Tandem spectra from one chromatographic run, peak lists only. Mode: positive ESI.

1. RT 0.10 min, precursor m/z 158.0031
125.0026 100
106.9922 42
97.0080 36
128.9507 21
146.9612 17
135.9452 14
113.9639 11
131.9743 10
153.9556 9
116.0708 8
78.9975 7
90.9481 6
125.9612 6
88.9689 4
107.9507 4
114.0553 3
149.9845 3
117.9595 3
113.1073 3
108.9587 3
158.0033 2

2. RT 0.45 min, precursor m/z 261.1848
261.1849 100
149.0232 24
205.1254 12
95.0868 6
219.1762 4
120.0821 3
184.0109 3
105.0710 3

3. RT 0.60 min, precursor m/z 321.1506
277.0954 100
321.1516 89
303.1411 60
292.9998 33
207.0538 22
233.0694 22
251.0799 16
163.0278 10
304.1439 10
189.0459 8
274.9888 7
195.0604 6
277.0669 6
253.0697 5
294.0081 3
316.0211 3
289.1296 3
311.0150 3
181.0399 3
275.0834 2
303.1080 2

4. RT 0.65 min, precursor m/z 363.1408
89.0602 100
124.9999 89
133.0859 40
169.0258 39
177.1144 14
239.0855 11
243.1203 10
297.0930 7
98.9845 7
213.0555 7
257.0815 6
142.9401 6
149.0249 5
90.0643 4
87.0451 4
134.0907 4
231.0658 3
319.1208 2

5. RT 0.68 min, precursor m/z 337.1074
337.1037 100
291.0748 51
221.0728 13
177.0455 10
292.0821 7
100.1129 6
98.9854 3
247.0863 2
265.0989 2
189.0462 2
133.0186 2
233.0721 2
207.0547 2
114.1164 2
78.0476 2

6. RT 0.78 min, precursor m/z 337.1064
337.1040 100
291.0748 30
177.0456 9
221.0715 6
100.1131 3
247.0529 3
292.0818 3
195.0555 3
133.0182 3
259.1184 3
247.0878 2
132.9286 1
81.0711 1
166.9108 1

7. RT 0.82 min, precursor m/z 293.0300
265.0050 100
246.9943 27
266.0077 9
270.9742 9
283.0153 8
288.0218 8
231.0534 7
98.9767 5
271.0152 5
116.9859 5
264.9782 4
210.9974 4
267.0072 4
134.9980 4
213.0461 4
260.1223 3
270.0139 3
229.0077 2
228.9864 2

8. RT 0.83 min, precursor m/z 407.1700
89.0602 100
124.9999 90
133.0876 65
407.1751 58
169.0280 37
277.1003 27
140.0695 25
283.1160 8
177.1154 7
391.1651 7
290.7840 7
169.0151 7
257.0796 7
160.0406 6
98.9848 6
145.0202 6

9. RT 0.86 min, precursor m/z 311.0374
265.0049 100
246.9984 27
288.0254 18
287.9873 10
270.0146 10
266.0125 10
89.0611 8
231.0577 7
283.0207 7
307.9690 7
264.9780 6
289.9575 6
133.0869 6
175.0769 4
288.9298 3
103.0400 3
244.0973 3
147.0820 3
253.0700 2

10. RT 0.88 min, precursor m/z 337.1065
337.1035 100
291.0745 29
177.0434 11
221.0733 8
247.0520 6
292.0825 5
265.0638 5
133.0184 5
265.0077 3
100.1131 3
247.0873 3
98.9856 2
314.8806 2
315.8885 2
195.0542 2
251.0838 2
75.8876 1
179.1653 1
81.0710 1

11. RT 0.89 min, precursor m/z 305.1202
273.0939 100
283.9928 10
274.1021 10
177.0453 7
215.0918 3
259.1178 3
253.8832 3
265.0102 2

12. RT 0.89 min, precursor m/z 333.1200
333.1154 100
265.0052 34
231.0840 23
317.1199 19
246.9940 15
149.0616 10
288.0266 9
289.0938 8
310.9850 4
275.1130 4
270.0147 4
231.0622 3
217.1082 3
98.9764 3
177.0104 2
119.0874 2
86.0976 2
269.0404 2
167.0456 2
140.0687 2
214.9588 2

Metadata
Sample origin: Homo sapiens
Instrument: Q Exactive
Preparation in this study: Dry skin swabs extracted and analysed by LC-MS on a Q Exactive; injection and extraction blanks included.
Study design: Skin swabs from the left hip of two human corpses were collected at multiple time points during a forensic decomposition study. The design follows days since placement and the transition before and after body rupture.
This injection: material: skin swab, left hip (dry swab); time: 4 days since placement; clinical group: pre rupture
Project: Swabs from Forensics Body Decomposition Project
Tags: Corpse, Swab, Decomposition
